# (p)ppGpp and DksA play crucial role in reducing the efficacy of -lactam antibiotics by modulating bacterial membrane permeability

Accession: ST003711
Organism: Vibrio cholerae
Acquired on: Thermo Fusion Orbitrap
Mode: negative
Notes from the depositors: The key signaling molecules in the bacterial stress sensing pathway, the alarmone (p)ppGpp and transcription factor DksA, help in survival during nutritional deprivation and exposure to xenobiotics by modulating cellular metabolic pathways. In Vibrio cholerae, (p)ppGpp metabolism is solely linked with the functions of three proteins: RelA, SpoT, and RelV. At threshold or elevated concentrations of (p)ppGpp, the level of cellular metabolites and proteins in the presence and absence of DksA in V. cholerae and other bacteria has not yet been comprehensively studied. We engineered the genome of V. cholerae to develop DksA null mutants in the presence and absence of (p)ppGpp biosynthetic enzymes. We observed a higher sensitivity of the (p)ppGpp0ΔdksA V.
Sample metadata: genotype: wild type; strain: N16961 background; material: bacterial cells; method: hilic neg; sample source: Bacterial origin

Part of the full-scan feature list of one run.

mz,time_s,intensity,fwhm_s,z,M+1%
548.827,196,4.7e3,27,-,-
462.591,196,4.6e3,21,-,-
330.069,198,2.7e4,34,-,-
414.939,198,1.9e4,34,-,-
276.825,198,1.4e4,23,-,-
280.812,198,7.9e3,27,-,-
340.729,198,6.6e3,16,-,-
782.285,198,6.1e3,19,-,-
366.770,198,6.1e3,16,-,-
766.311,198,5.8e3,21,-,-
397.080,198,5.7e3,30,-,-
762.317,198,5.6e3,19,-,-
562.804,198,5.3e3,27,-,-
112.988,198,4.7e3,23,-,-
164.839,200,1.8e4,12,-,-
268.793,200,1.5e4,23,-,-
488.871,200,1.3e4,34,-,-
254.080,200,1.2e4,9,-,-
306.051,200,9.0e3,32,-,-
780.287,200,7.2e3,27,-,-
118.927,200,7.1e3,28,-,-
356.741,200,7.0e3,18,-,-
342.010,200,6.6e3,32,-,-
376.799,200,6.5e3,19,-,-
172.958,200,5.9e3,12,-,-
566.799,200,5.5e3,30,-,-
276.864,200,5.3e3,14,-,-
274.867,200,5.2e3,18,-,-
160.061,201,1.7e4,7,-,-
672.410,201,7.1e3,23,-,-
974.131,201,6.8e3,12,-,-
972.134,201,6.1e3,16,-,-
288.851,201,5.9e3,12,-,-
398.846,201,5.6e3,21,-,-
202.960,201,5.5e3,28,-,-
992.102,201,5.3e3,12,-,-
638.734,201,5.1e3,27,-,-
263.890,201,5.1e3,18,-,-
135.902,201,4.6e3,11,-,-
490.869,203,1.4e4,35,-,-
115.921,203,1.4e4,101,-,-
139.975,203,9.4e3,144,-,-
213.880,203,8.7e3,19,-,-
433.649,203,8.6e3,83,-,-
344.723,203,6.9e3,16,-,-
364.773,203,6.4e3,19,-,-
438.983,203,6.3e3,14,-,-
398.965,203,6.1e3,30,-,-
388.658,203,5.3e3,19,-,-
984.114,203,5.2e3,14,-,-
164.839,205,1.6e4,11,-,-
378.980,205,1.1e4,35,-,-
219.845,205,8.3e3,80,-,-
103.040,205,6.1e3,18,-,-
221.843,205,5.5e3,16,-,-
335.061,205,5.3e3,23,-,-
390.295,205,5.1e3,44,-,-
676.404,205,4.9e3,19,-,-
166.837,205,4.9e3,7,-,-
304.054,207,2.7e4,34,-,-
416.936,207,1.5e4,34,-,-
346.928,207,1.0e4,170,-,-
618.445,207,7.6e3,27,-,-
85.004,207,5.6e3,39,-,-
154.037,207,4.8e3,30,-,-
311.024,209,8.0e3,39,-,-
297.084,209,6.0e3,16,-,-
699.479,209,5.4e3,16,-,-
127.015,209,5.0e3,7,-,-
165.019,210,3.0e4,117,-,-
269.078,210,8.9e3,32,-,-
211.001,210,7.1e3,16,-,-
117.003,210,7.0e3,16,-,-
272.911,210,6.1e3,11,-,-
472.898,210,5.7e3,28,-,-
216.908,210,5.2e3,37,-,-
192.949,212,2.2e4,16,-,-
216.945,212,2.2e4,18,-,-
376.773,212,1.9e4,20,-,-
167.021,212,1.7e4,25,-,-
526.636,212,1.5e4,18,-,-
528.633,212,1.3e4,18,-,-
362.796,212,1.1e4,16,-,-
600.568,212,1.0e4,14,-,-
438.726,212,1.0e4,18,-,-
512.659,212,9.3e3,23,-,-
266.882,212,8.7e3,18,-,-
154.975,212,7.4e3,21,-,-
530.630,212,7.0e3,18,-,-
586.591,212,6.4e3,20,-,-
241.884,212,6.1e3,16,-,-
508.665,212,5.8e3,11,-,-
658.527,212,5.3e3,9,-,-
117.056,212,4.6e3,12,-,-
257.028,214,4.3e4,11,-,-
174.978,214,3.8e4,16,-,-
217.971,214,2.6e4,16,-,-
238.937,214,2.6e4,16,-,-
378.770,214,2.2e4,18,-,-
279.858,214,1.8e4,16,-,-
